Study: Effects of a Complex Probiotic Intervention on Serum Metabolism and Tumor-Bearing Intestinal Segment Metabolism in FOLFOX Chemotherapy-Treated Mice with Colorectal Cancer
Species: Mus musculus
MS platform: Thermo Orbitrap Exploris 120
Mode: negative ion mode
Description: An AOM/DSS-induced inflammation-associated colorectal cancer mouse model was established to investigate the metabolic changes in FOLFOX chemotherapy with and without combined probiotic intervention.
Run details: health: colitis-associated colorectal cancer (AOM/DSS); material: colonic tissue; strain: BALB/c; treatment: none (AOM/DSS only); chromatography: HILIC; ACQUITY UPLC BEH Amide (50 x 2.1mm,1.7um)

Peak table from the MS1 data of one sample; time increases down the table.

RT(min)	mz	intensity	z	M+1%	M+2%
2.59	155.046	9.1e4	-	-	-
2.59	173.092	8.9e4	-	-	-
2.60	87.020	8.7e5	-	-	-
2.60	262.092	5.2e5	1	11	-
2.60	235.075	2.4e5	1	21	-
2.60	191.019	1.9e5	-	-	-
2.60	344.134	1.2e5	-	-	-
2.60	357.060	8.5e4	-	-	-
2.62	228.083	1.1e6	-	-	-
2.62	189.066	9.6e5	1	11	-
2.62	244.082	7.0e5	1	11	-
2.62	225.108	6.2e5	-	-	-
2.62	155.020	5.2e5	-	-	-
2.62	179.055	4.3e5	-	-	-
2.62	227.139	4.0e5	-	-	-
2.62	278.087	3.6e5	1	11	-
2.62	208.118	2.4e5	-	-	-
2.62	330.166	2.1e5	-	-	-
2.62	188.082	1.8e5	-	-	-
2.62	172.957	1.7e5	-	-	-
2.62	231.098	1.5e5	-	-	-
2.62	327.191	1.4e5	-	-	-
2.62	296.182	1.3e5	-	-	-
2.62	260.077	1.3e5	-	-	-
2.62	427.171	1.2e5	-	-	-
2.62	198.089	1.1e5	-	-	-
2.62	307.099	1.1e5	-	-	-
2.62	113.024	1.1e5	-	-	-
2.62	304.124	9.2e4	-	-	-
2.62	281.013	9.2e4	-	-	-
2.62	253.114	7.8e4	-	-	-
2.63	293.207	5.7e5	-	-	-
2.63	103.003	2.5e5	-	-	-
2.63	304.096	2.4e5	-	-	-
2.63	252.062	2.0e5	-	-	-
2.63	337.043	1.9e5	-	-	-
2.63	258.145	1.0e5	-	-	-
2.63	238.994	8.2e4	-	-	-
2.64	138.042	4.7e5	-	-	-
2.64	348.126	4.1e5	-	-	-
2.64	468.169	2.5e5	-	-	-
2.64	264.034	2.4e5	-	-	-
2.64	183.028	2.0e5	-	-	-
2.64	96.020	1.8e5	-	-	-
2.64	263.050	1.3e5	-	-	-
2.64	347.142	1.2e5	-	-	-
2.65	267.009	4.9e5	-	-	-
2.65	116.035	3.2e5	-	-	-
2.65	364.086	2.4e5	-	-	-
2.65	282.982	2.0e5	-	-	-
2.65	340.020	1.8e5	-	-	-
2.65	266.025	1.7e5	-	-	-
2.65	324.042	1.2e5	-	-	-
2.65	272.124	1.0e5	-	-	-
2.65	445.131	9.5e4	-	-	-
2.65	164.021	9.2e4	-	-	-
2.65	395.255	8.8e4	-	-	-
2.65	339.036	7.8e4	-	-	-
2.66	244.043	1.2e6	-	-	-
2.66	301.130	1.5e5	-	-	-
2.66	389.995	1.2e5	-	-	-
2.66	387.020	1.2e5	-	-	-
2.66	471.111	1.0e5	-	-	-
2.66	405.969	8.7e4	-	-	-
2.66	422.022	7.9e4	-	-	-
2.67	229.144	7.9e5	1	12	-
2.67	299.072	2.3e5	-	-	-
2.67	309.279	1.7e5	-	-	-
2.67	272.061	1.7e5	-	-	-
2.67	447.032	1.1e5	-	-	-
2.67	219.007	8.5e4	-	-	-
2.68	154.036	6.7e5	1	4	-
2.68	187.108	5.4e5	-	-	-
2.68	223.019	1.8e5	-	-	-
2.70	219.977	1.2e6	-	-	-
2.70	203.999	6.8e5	1	12	15
2.70	143.991	6.3e5	-	-	-
2.70	162.939	3.7e5	-	-	-
2.70	222.951	3.4e5	-	-	-
2.70	365.030	3.3e5	1	27	-
2.70	142.020	3.2e5	-	-	-
2.70	286.002	2.9e5	1	16	18
2.70	301.979	2.7e5	-	-	-
2.70	396.981	2.3e5	-	-	-
2.70	463.008	2.0e5	1	23	-
2.70	368.005	1.6e5	-	-	-
2.70	219.047	1.4e5	-	-	-
2.70	465.982	1.4e5	-	-	-
2.70	481.958	1.3e5	-	-	-
2.70	262.954	1.1e5	-	-	-
2.70	156.052	9.2e4	-	-	-
2.70	176.980	7.9e4	-	-	-
2.71	217.047	3.2e5	-	-	-
2.71	206.974	2.2e5	-	-	-
2.71	237.087	2.1e5	-	-	-
2.71	130.050	2.0e5	-	-	-
2.71	263.061	1.4e5	-	-	-
2.71	135.031	1.4e5	-	-	-
2.71	225.926	8.5e4	-	-	-
2.72	330.122	1.6e5	-	-	-
2.72	226.996	1.3e5	-	-	-
2.72	180.006	8.4e4	-	-	-
2.73	290.054	7.4e5	1	20	16
2.73	326.091	5.9e5	1	22	-
2.73	306.032	5.1e5	-	-	-
2.73	230.046	5.0e5	-	-	-
2.73	236.004	4.6e5	-	-	-
2.73	233.021	4.1e5	-	-	-
2.73	360.070	3.1e5	-	-	-
2.73	388.033	2.7e5	-	-	-
2.73	372.057	2.6e5	1	24	-
2.73	277.216	2.0e5	-	-	-
2.73	246.020	1.6e5	-	-	-
2.73	293.029	1.4e5	-	-	-
2.73	470.035	1.4e5	-	-	-
2.73	314.064	1.1e5	-	-	-
2.73	309.006	9.9e4	-	-	-
2.73	236.051	9.5e4	-	-	-
2.73	391.008	9.3e4	-	-	-
2.73	375.032	9.2e4	-	-	-
2.73	448.044	9.2e4	-	-	-
2.73	454.060	9.1e4	-	-	-
2.73	404.008	9.0e4	-	-	-
2.73	486.010	8.1e4	-	-	-
2.74	258.145	1.0e6	1	12	-
2.74	242.051	9.1e5	1	6	-
2.74	215.032	1.4e5	-	-	-
2.74	284.061	1.3e5	-	-	-
2.74	357.107	8.6e4	-	-	-
2.74	443.114	8.4e4	-	-	-
2.74	343.122	8.3e4	-	-	-
2.74	259.012	8.1e4	-	-	-
2.75	173.093	9.5e5	-	-	-
2.75	211.001	5.7e5	-	-	-
2.75	314.979	1.6e5	-	-	-
2.75	258.070	1.4e5	-	-	-
2.75	255.095	1.2e5	-	-	-
2.75	192.958	9.1e4	-	-	-
2.75	340.148	8.4e4	-	-	-
2.76	283.028	9.6e5	1	18	-
2.76	299.005	7.9e5	-	-	-
2.76	187.108	7.5e5	1	8	-
2.76	359.013	6.3e5	1	21	-
2.76	381.006	4.2e5	1	14	12
2.76	235.973	3.6e5	-	-	-
2.76	234.975	3.1e5	-	-	-
2.76	343.036	3.1e5	-	-	-
2.76	374.991	2.7e5	-	-	-
2.76	174.992	2.4e5	-	-	-
2.76	441.016	2.4e5	-	-	-
2.76	383.980	2.0e5	-	-	-
2.76	361.988	2.0e5	-	-	-
2.76	478.983	1.8e5	-	-	-
2.76	307.263	1.7e5	-	-	-
2.76	220.995	1.6e5	-	-	-
2.76	456.992	1.5e5	-	-	-
2.76	399.955	1.5e5	-	-	-
2.76	346.011	1.3e5	-	-	-
2.76	236.970	1.3e5	-	-	-
2.76	179.107	1.3e5	-	-	-
2.76	344.037	1.2e5	-	-	-
2.76	425.039	1.2e5	1	32	-
2.76	538.993	1.1e5	-	-	-
2.76	119.947	1.0e5	-	-	-
2.76	443.990	9.7e4	-	-	-
2.76	377.966	8.4e4	-	-	-
2.76	459.966	8.2e4	-	-	-
2.76	305.022	7.8e4	-	-	-
2.78	203.103	8.7e5	-	-	-
2.78	137.035	1.3e5	-	-	-
2.79	333.986	4.6e5	-	-	-
2.79	209.948	4.4e5	-	-	-
2.79	363.997	4.2e5	-	-	-
2.79	348.021	4.0e5	-	-	-
2.79	428.990	3.7e5	-	-	-
2.79	413.014	3.4e5	-	-	-
2.79	336.061	1.1e5	-	-	-
2.79	160.061	9.0e4	-	-	-
2.80	387.106	5.8e5	-	-	-
2.80	403.101	5.6e5	-	-	-
2.80	306.085	2.1e5	-	-	-
2.80	383.159	1.6e5	-	-	-
2.80	430.069	1.1e5	-	-	-
2.80	346.080	9.4e4	-	-	-
2.81	1061.614	1.1e6	2	71	-
2.81	79.957	7.7e5	-	-	-
2.81	937.100	6.8e5	1	90	-
2.81	999.607	6.7e5	-	-	-
2.81	812.086	6.0e5	1	59	-
2.81	125.006	5.4e5	-	-	-
2.81	947.589	5.2e5	2	59	-
2.81	1010.096	5.1e5	2	62	-
2.81	374.035	4.7e5	-	-	-
2.81	1135.110	4.4e5	-	-	-
2.81	1072.604	4.1e5	2	71	-
2.81	955.575	3.5e5	1	81	-
2.81	338.011	3.3e5	-	-	-
2.81	893.068	3.1e5	1	89	-
2.81	1080.591	3.0e5	1	103	-
2.81	1199.613	2.6e5	-	-	-
2.81	83.231	2.4e5	-	-	-
2.81	134.894	1.9e5	-	-	-
2.81	886.583	1.8e5	-	-	-
2.81	1091.577	1.8e5	-	-	-
2.81	956.077	1.7e5	2	163	-
2.81	398.079	1.7e5	-	-	-
2.81	306.251	1.7e5	-	-	-
2.81	1081.091	1.7e5	2	189	-
2.81	326.995	1.6e5	-	-	-
2.81	1154.085	1.5e5	2	71	-
2.81	1029.070	1.5e5	1	100	-
2.81	1018.583	1.4e5	-	-	-
2.81	1164.070	1.2e5	-	-	-
2.81	127.006	1.2e5	-	-	-
2.81	1021.585	1.0e5	-	-	-
2.81	823.076	9.5e4	-	-	-
2.82	185.021	1.1e6	-	-	-
2.82	874.593	8.5e5	1	82	-
2.82	1136.109	5.6e5	1	49	-
2.82	885.082	4.8e5	1	86	-
2.82	1018.083	3.7e5	1	84	36
2.82	1147.098	2.5e5	1	105	-
2.82	1074.602	2.4e5	-	-	-
2.82	125.004	2.3e5	-	-	-
2.82	822.575	2.0e5	-	-	-
2.82	823.574	1.9e5	-	-	-
2.82	628.056	1.8e5	-	-	-
2.82	958.577	1.5e5	-	-	-
2.82	503.041	1.5e5	-	-	-
2.82	223.932	1.2e5	-	-	-
2.83	771.058	1.2e6	1	25	36
2.83	646.046	1.2e6	1	17	28
2.83	896.072	9.1e5	-	-	-
2.83	662.017	7.9e5	1	20	34
2.83	787.031	7.9e5	-	-	-
2.83	912.045	5.9e5	-	-	-
2.83	898.068	3.6e5	-	-	-
2.83	789.029	3.0e5	-	-	-
2.83	187.002	2.8e5	-	-	-
2.83	914.042	2.5e5	-	-	-
2.83	328.235	2.3e5	-	-	-
2.83	316.033	1.8e5	-	-	-
2.83	1083.591	1.8e5	2	69	-
2.83	105.019	1.7e5	-	-	-
2.83	967.564	1.2e5	-	-	-
2.83	227.128	1.2e5	-	-	-
2.83	1040.059	1.1e5	-	-	-
2.83	301.216	1.0e5	-	-	-
2.83	1024.082	1.0e5	-	-	-
2.83	158.045	8.2e4	-	-	-
2.83	371.050	8.1e4	-	-	-
2.84	537.005	1.1e6	1	15	25
2.84	411.981	1.0e6	1	8	14
2.84	205.064	4.2e5	-	-	-
2.84	364.090	2.9e5	-	-	-
2.84	244.129	2.9e5	-	-	-
2.84	181.028	2.7e5	-	-	-
2.84	433.069	2.6e5	-	-	-
2.84	934.025	2.4e5	-	-	-
2.84	918.051	2.2e5	-	-	-
2.84	1059.037	2.0e5	-	-	-
2.84	304.069	1.8e5	-	-	-
2.84	1043.062	1.6e5	-	-	-
2.84	936.020	1.2e5	-	-	-
2.84	125.900	8.3e4	-	-	-
2.85	331.011	1.0e6	1	19	19
2.85	346.989	8.2e5	-	-	-
2.85	558.983	6.6e5	1	19	26
2.85	242.051	5.6e5	-	-	-
2.85	809.011	4.2e5	1	22	31
2.85	493.983	3.5e5	-	-	-
2.85	543.001	3.4e5	-	-	-
2.85	683.999	3.4e5	-	-	-
2.85	793.037	3.1e5	1	27	39
2.85	543.012	2.8e5	-	-	-
2.85	668.026	2.7e5	-	-	-
2.85	574.955	2.3e5	-	-	-
2.85	830.989	1.8e5	-	-	-
2.85	308.055	1.5e5	-	-	-
2.85	544.999	1.4e5	-	-	-
2.85	721.951	1.4e5	-	-	-
2.85	699.969	1.4e5	-	-	-
2.85	824.984	1.3e5	-	-	-
2.85	576.953	1.1e5	-	-	-
2.85	685.991	1.1e5	-	-	-
2.85	670.016	1.0e5	-	-	-
2.85	489.000	1.0e5	-	-	-
2.85	430.953	9.6e4	-	-	-
2.85	920.046	9.4e4	-	-	-
2.85	414.074	9.2e4	-	-	-
2.85	949.997	8.0e4	-	-	-
2.86	327.232	9.0e5	-	-	-
2.86	280.235	7.4e5	-	-	-
2.86	417.999	6.3e5	-	-	-
2.86	433.973	5.0e5	-	-	-
2.86	333.986	4.3e5	-	-	-
2.86	478.008	2.7e5	1	24	35
2.86	705.975	2.3e5	-	-	-
2.86	580.969	1.9e5	-	-	-
2.86	564.996	1.8e5	-	-	-
2.86	329.248	1.5e5	-	-	-
2.86	449.947	1.2e5	-	-	-
2.86	444.965	1.2e5	-	-	-
2.86	163.999	1.2e5	-	-	-
2.86	640.978	1.1e5	-	-	-
2.86	575.986	1.1e5	-	-	-
2.86	596.943	1.1e5	-	-	-
2.86	435.969	1.1e5	-	-	-
2.86	509.959	1.0e5	-	-	-
2.86	689.999	1.0e5	-	-	-
2.86	335.982	9.5e4	-	-	-
2.86	310.995	8.8e4	-	-	-
2.86	226.996	8.5e4	-	-	-
2.88	206.010	7.8e5	-	-	-
2.88	301.201	7.1e5	-	-	-
2.88	134.049	7.1e5	-	-	-
2.88	305.248	6.7e5	-	-	-
2.88	209.948	5.8e5	1	12	14
2.88	413.014	3.5e5	1	23	18
2.88	428.990	3.5e5	1	14	24
2.88	302.072	3.2e5	-	-	-
2.88	275.031	3.1e5	-	-	-
2.88	221.984	2.8e5	-	-	-
2.88	349.963	2.6e5	-	-	-
2.88	355.980	2.1e5	-	-	-
2.88	353.005	1.9e5	-	-	-
2.88	123.902	1.7e5	-	-	-
2.88	496.957	1.6e5	-	-	-
2.88	368.980	1.4e5	-	-	-
2.88	271.967	1.4e5	-	-	-
2.88	480.981	1.2e5	-	-	-
2.88	323.076	1.1e5	-	-	-
2.88	267.232	1.1e5	-	-	-
2.88	240.035	1.0e5	-	-	-
2.88	368.115	1.0e5	-	-	-
2.88	591.960	9.4e4	-	-	-
2.88	419.994	8.5e4	-	-	-
2.88	512.934	7.9e4	-	-	-
2.89	363.997	5.0e5	1	13	12
2.89	267.145	3.7e5	-	-	-
2.89	217.082	3.6e5	-	-	-
2.89	258.082	3.2e5	-	-	-
2.89	331.263	2.9e5	1	24	-
2.89	274.060	1.7e5	-	-	-
2.89	371.954	1.6e5	-	-	-
2.89	510.992	1.5e5	-	-	-
2.89	431.966	1.4e5	-	-	-
2.89	518.951	1.2e5	-	-	-
2.89	198.074	1.2e5	-	-	-
2.89	415.989	1.0e5	-	-	-
2.89	408.029	9.2e4	-	-	-
2.89	513.967	9.1e4	-	-	-
2.89	495.017	8.9e4	-	-	-
2.89	502.976	8.8e4	-	-	-
2.89	175.035	8.4e4	-	-	-
2.90	182.031	8.2e5	1	5	-
2.90	167.020	6.8e5	-	-	-
2.90	224.958	4.7e5	-	-	-
2.90	348.021	4.3e5	1	19	22
2.90	276.101	4.0e5	-	-	-
2.90	284.970	3.2e5	-	-	-
2.90	268.993	3.1e5	-	-	-
2.90	366.972	1.9e5	-	-	-
2.90	424.007	1.7e5	-	-	-
2.90	379.972	1.6e5	-	-	-
2.90	461.975	1.5e5	-	-	-
2.90	288.013	9.9e4	-	-	-
2.90	258.097	9.8e4	-	-	-
2.90	526.968	9.6e4	-	-	-
2.90	139.026	8.9e4	-	-	-
2.90	287.945	8.1e4	-	-	-
2.91	445.999	2.4e5	-	-	-
2.91	350.995	1.5e5	-	-	-
2.91	430.024	1.4e5	-	-	-
2.91	194.905	1.4e5	-	-	-
2.91	253.031	1.4e5	-	-	-
2.91	506.009	9.1e4	-	-	-
2.91	464.949	8.0e4	-	-	-
2.92	429.135	2.9e5	-	-	-
2.92	180.066	2.6e5	-	-	-
2.92	99.006	2.3e5	-	-	-
2.92	374.991	1.8e5	-	-	-
2.92	206.974	1.5e5	-	-	-
2.92	236.991	1.2e5	-	-	-
2.92	448.974	1.1e5	-	-	-
2.92	528.002	1.0e5	-	-	-
2.92	338.117	8.3e4	-	-	-
2.93	219.977	8.5e5	1	4	-
2.93	283.028	7.3e5	1	18	12
2.93	299.004	6.0e5	1	10	-
2.93	203.999	4.9e5	1	11	14
2.93	359.013	4.7e5	1	20	12
2.93	381.006	3.4e5	1	15	-
2.93	365.030	2.7e5	1	22	-
2.93	343.036	2.6e5	-	-	-
2.93	116.928	2.4e5	-	-	-
2.93	174.992	2.2e5	-	-	-
2.93	286.002	2.1e5	-	-	-
2.93	441.016	2.0e5	1	21	-
2.93	222.951	1.8e5	-	-	-
